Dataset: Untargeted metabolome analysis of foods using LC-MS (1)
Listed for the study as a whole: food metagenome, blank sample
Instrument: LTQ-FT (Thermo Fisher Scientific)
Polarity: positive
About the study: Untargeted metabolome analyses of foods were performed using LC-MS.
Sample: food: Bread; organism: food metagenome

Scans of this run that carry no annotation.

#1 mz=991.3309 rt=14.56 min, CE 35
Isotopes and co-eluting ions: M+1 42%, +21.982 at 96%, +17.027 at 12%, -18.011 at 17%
strong (>30%): 487.026 648.908 683.284 741.940 792.126 858.882 936.309 953.234
medium (5-30%): 812.544 927.186

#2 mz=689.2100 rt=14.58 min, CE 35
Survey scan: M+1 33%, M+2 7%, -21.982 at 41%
strong (>30%): 509.250 527.245 629.348
medium (5-30%): 347.219 365.220 528.224 630.264 671.283
weak (<5%): 510.483 569.245

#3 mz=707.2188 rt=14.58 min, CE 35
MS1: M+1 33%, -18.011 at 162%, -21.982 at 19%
strong (>30%): 365.248
medium (5-30%): 526.956 697.750
weak (<5%): 531.461 552.091 558.338 590.445 618.495 664.461 671.379

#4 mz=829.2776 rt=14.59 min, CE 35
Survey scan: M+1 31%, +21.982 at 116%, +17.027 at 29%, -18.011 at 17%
strong (>30%): 683.081 699.970 727.365 730.561 769.076 774.557 792.524 811.512
medium (5-30%): 651.372 724.991

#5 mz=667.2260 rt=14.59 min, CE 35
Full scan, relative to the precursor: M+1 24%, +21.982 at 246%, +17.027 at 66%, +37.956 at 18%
strong (>30%): 324.984 485.751 486.904 612.995 630.949 640.529 648.705
medium (5-30%): 521.556 528.725 616.104

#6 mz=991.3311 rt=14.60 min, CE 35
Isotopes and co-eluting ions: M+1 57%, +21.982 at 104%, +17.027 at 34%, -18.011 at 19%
strong (>30%): 401.862 973.314

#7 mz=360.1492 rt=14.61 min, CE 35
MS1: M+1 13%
strong (>30%): 324.895
medium (5-30%): 162.981 324.282 342.228 343.047
weak (<5%): 145.043 288.809 323.161 341.383

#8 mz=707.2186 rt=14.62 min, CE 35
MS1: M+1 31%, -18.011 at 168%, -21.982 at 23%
strong (>30%): 365.118
medium (5-30%): 689.305
weak (<5%): 375.383 550.589 573.297 587.390 697.564

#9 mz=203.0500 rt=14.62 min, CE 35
strong (>30%): 112.924 184.849
medium (5-30%): 142.867 156.871 167.039 174.949 183.119
weak (<5%): 139.065 158.088

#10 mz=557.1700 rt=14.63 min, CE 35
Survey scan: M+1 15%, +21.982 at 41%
strong (>30%): 365.148
medium (5-30%): 215.148 376.922 437.187 497.142 521.024 539.297 543.410
weak (<5%): 376.231 465.236

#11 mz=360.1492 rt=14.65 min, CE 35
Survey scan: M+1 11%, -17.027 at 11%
strong (>30%): 324.876
medium (5-30%): 342.117 342.955
weak (<5%): 179.989 270.953

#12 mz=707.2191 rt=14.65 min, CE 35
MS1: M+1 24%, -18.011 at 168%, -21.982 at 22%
strong (>30%): 365.172
medium (5-30%): 544.253 661.371
weak (<5%): 500.684 559.034 587.516 599.315 649.329 664.586 670.675

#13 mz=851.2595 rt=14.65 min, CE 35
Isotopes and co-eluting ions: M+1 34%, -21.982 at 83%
strong (>30%): 527.240 671.325 689.310 791.345
medium (5-30%): 347.294 509.319 629.390 731.324 792.497 833.272

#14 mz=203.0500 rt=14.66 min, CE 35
strong (>30%): 142.949 185.013
medium (5-30%): 113.066 160.938 161.796 167.020 172.967 174.947
weak (<5%): 182.888 190.933

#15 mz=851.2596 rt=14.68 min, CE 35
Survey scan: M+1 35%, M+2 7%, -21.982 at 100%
strong (>30%): 527.161 671.403 689.359 791.358
medium (5-30%): 347.177 509.225 690.310 792.311 833.462
weak (<5%): 365.185

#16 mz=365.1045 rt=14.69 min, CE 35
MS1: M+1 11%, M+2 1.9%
strong (>30%): 203.108 204.064 276.126 305.184 306.178 348.193
medium (5-30%): 184.954 288.091 322.120 347.079

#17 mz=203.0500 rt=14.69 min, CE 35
strong (>30%): 184.993
medium (5-30%): 142.914 149.136 174.964 186.155
weak (<5%): 116.059 157.160 158.125 158.928 161.020

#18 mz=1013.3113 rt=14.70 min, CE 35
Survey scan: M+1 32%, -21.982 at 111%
strong (>30%): 671.394 689.412 833.230 851.460 953.340
medium (5-30%): 509.359 526.899 791.369 954.534
weak (<5%): 852.306

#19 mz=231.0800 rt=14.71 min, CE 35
strong (>30%): 185.020
medium (5-30%): 127.007 200.938 203.110 213.059
weak (<5%): 140.951 166.821 188.958 190.054

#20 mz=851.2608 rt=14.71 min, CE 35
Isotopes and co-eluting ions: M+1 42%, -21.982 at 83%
strong (>30%): 509.325 527.198 671.358 689.282 791.359
medium (5-30%): 347.210 690.273 792.390 833.121
weak (<5%): 731.365

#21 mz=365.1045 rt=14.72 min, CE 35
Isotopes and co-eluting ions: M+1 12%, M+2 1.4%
strong (>30%): 202.940 204.053 305.153 306.192 347.130 348.206
medium (5-30%): 185.018 186.069 275.080 276.005

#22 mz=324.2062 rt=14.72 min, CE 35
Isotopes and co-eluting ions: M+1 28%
strong (>30%): 268.202
weak (<5%): 212.073 306.080

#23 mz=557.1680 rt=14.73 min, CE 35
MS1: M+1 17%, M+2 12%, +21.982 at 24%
strong (>30%): 365.123
medium (5-30%): 215.071 336.998 349.036 437.399 469.076 497.072 521.189
weak (<5%): 507.539 539.662

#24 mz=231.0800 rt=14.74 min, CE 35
strong (>30%): 185.019 213.041
medium (5-30%): 187.144 195.144
weak (<5%): 81.026 100.902 117.972 133.121 165.099 203.085

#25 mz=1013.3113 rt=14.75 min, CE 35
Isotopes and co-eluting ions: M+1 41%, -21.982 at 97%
strong (>30%): 671.369 689.329 833.475 851.509 953.429
medium (5-30%): 509.206 527.410 893.253 995.589
weak (<5%): 954.313

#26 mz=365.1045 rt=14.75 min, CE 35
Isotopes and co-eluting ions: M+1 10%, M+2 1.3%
strong (>30%): 204.143 306.150 347.708
medium (5-30%): 185.899 203.082 305.124 319.929 336.161 348.347 352.154

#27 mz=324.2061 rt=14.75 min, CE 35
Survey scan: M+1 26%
strong (>30%): 268.155
weak (<5%): 212.175 306.159

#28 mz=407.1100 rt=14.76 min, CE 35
strong (>30%): 215.110 347.205 389.176
medium (5-30%): 236.152 245.059 293.130 303.305 307.013 317.133 361.180

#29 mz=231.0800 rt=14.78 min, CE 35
strong (>30%): 185.069 213.019
medium (5-30%): 142.855 153.014 171.001 185.847 194.897 198.954 202.988 221.751

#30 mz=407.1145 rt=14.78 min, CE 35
strong (>30%): 215.120 306.976 347.096 389.145
medium (5-30%): 244.904 287.189 299.134 361.260 371.061 377.021

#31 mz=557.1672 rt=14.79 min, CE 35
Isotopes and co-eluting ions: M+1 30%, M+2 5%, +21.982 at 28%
strong (>30%): 365.198
medium (5-30%): 214.945 437.084 497.194 520.899
weak (<5%): 337.195 348.065 366.729 376.870 538.275

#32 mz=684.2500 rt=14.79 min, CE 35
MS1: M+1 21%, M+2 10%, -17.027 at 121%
strong (>30%): 196.002 527.174 528.379 534.236 550.169
medium (5-30%): 554.493

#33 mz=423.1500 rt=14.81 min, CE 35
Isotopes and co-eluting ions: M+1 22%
strong (>30%): 365.282
medium (5-30%): 215.000 323.183 387.106
weak (<5%): 207.053 267.139 327.082 377.148 391.166 405.260

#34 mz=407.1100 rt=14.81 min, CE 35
strong (>30%): 215.092 347.154 389.117
medium (5-30%): 203.011 307.152 309.183 340.741 371.019 377.281 388.410

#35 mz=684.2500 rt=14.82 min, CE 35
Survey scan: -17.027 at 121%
strong (>30%): 405.175 512.895 527.457 528.268
medium (5-30%): 342.384 647.971

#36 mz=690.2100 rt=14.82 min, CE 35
strong (>30%): 509.297 527.253 528.356 629.299
medium (5-30%): 347.220 365.220 510.315 630.298 671.396 672.416

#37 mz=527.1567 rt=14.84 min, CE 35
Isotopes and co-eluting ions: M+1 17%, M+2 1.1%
strong (>30%): 365.216
medium (5-30%): 347.167 467.338 509.281
weak (<5%): 184.906 348.133 366.155 407.281 437.032 468.296

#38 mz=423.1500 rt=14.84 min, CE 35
strong (>30%): 365.223
medium (5-30%): 215.060 323.231 387.082
weak (<5%): 206.995 267.074 276.989 327.077 405.144

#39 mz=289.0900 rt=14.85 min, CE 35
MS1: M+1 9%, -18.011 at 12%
strong (>30%): 188.991 271.036 280.007
medium (5-30%): 170.979 252.981
weak (<5%): 199.134 208.071 231.008 248.012 258.869

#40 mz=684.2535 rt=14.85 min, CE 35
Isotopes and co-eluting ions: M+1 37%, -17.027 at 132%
strong (>30%): 485.993 487.033 517.903 528.213 550.019 586.121 613.065 615.339
medium (5-30%): 462.342 569.123

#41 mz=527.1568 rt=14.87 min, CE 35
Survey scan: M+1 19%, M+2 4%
strong (>30%): 365.198
medium (5-30%): 347.220 467.239 509.216
weak (<5%): 407.159 437.236 468.361

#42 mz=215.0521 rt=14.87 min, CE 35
strong (>30%): 197.092
medium (5-30%): 114.881
weak (<5%): 160.950 169.029 173.931 187.146

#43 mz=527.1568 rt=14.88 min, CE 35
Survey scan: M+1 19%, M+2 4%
strong (>30%): 365.194
medium (5-30%): 347.218 348.199 366.185 467.276 509.257
weak (<5%): 203.062 407.262 468.271 510.210

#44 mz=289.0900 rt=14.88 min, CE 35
strong (>30%): 189.113 271.042 280.079
medium (5-30%): 144.964 171.105 199.023 208.148 231.230 253.011 280.774

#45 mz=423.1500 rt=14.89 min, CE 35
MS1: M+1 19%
strong (>30%): 365.189
medium (5-30%): 207.051 215.066 323.160 387.160
weak (<5%): 261.019 267.167 325.124 326.892 405.080

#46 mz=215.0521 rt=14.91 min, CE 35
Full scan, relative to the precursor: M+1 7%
strong (>30%): 196.909
medium (5-30%): 158.941
weak (<5%): 69.029 136.963 145.933 148.972 150.959 169.148 178.947 186.964

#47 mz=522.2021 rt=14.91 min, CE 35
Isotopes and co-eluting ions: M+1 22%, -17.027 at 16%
strong (>30%): 325.020 342.940 486.868
medium (5-30%): 288.717 379.822 388.378 426.347 462.231 485.166 504.781

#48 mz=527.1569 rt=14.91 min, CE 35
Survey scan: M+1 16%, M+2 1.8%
strong (>30%): 365.200
medium (5-30%): 347.136 366.213 467.267 509.349
weak (<5%): 348.196 407.229 437.241 468.241 510.301

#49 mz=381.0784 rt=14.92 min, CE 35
strong (>30%): 281.091 290.915 321.020 362.875
medium (5-30%): 201.077 218.986 234.812 306.904 336.989 345.000

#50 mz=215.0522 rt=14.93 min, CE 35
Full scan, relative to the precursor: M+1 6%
strong (>30%): 196.972
medium (5-30%): 114.892
weak (<5%): 82.895 172.994 174.011 179.080 183.055 191.839 205.936

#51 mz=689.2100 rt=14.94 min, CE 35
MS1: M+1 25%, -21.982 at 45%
strong (>30%): 509.272 527.256 629.372
medium (5-30%): 347.173 365.272 528.339 671.432
weak (<5%): 510.293 569.191 630.268

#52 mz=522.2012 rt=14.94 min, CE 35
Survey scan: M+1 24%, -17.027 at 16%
strong (>30%): 324.937 504.217 504.858
medium (5-30%): 179.027 342.797 384.249 412.362 426.361 487.390 511.671

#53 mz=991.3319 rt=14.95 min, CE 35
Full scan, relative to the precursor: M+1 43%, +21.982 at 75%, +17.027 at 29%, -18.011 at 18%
strong (>30%): 649.178 861.463 868.097 933.768 946.230 969.677
medium (5-30%): 415.086 793.655 796.835 832.942

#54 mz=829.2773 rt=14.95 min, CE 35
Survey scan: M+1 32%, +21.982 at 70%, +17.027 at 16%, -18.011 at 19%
strong (>30%): 324.918 369.182 527.318 700.536 783.134
medium (5-30%): 398.737 412.982 487.240 564.497 772.024

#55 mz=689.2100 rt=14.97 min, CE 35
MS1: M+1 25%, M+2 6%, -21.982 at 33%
strong (>30%): 509.266 527.324 629.207
medium (5-30%): 347.145 365.268 528.383 569.354 590.945 630.349
weak (<5%): 510.156

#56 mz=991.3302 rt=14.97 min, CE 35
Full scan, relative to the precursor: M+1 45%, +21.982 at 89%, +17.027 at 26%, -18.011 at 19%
strong (>30%): 738.835

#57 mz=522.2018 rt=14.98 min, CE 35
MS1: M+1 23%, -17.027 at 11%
strong (>30%): 324.937 486.185 486.958
medium (5-30%): 178.997 317.720 341.970 365.167 435.275 465.680 500.413

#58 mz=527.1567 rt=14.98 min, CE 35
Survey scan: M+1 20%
strong (>30%): 365.187
medium (5-30%): 347.242 348.185 366.180 467.286
weak (<5%): 203.159 367.407 468.198 509.312 510.230

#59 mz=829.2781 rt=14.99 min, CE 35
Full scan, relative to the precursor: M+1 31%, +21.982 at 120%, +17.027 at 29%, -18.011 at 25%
strong (>30%): 368.967 450.282 504.383 527.454 671.330 731.419 780.548 792.885 798.622 811.108

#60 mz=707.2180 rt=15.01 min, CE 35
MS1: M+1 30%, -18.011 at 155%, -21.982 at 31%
strong (>30%): 365.269
medium (5-30%): 688.501
weak (<5%): 544.230 570.603 625.851 647.325 653.263 668.524 669.146 670.066
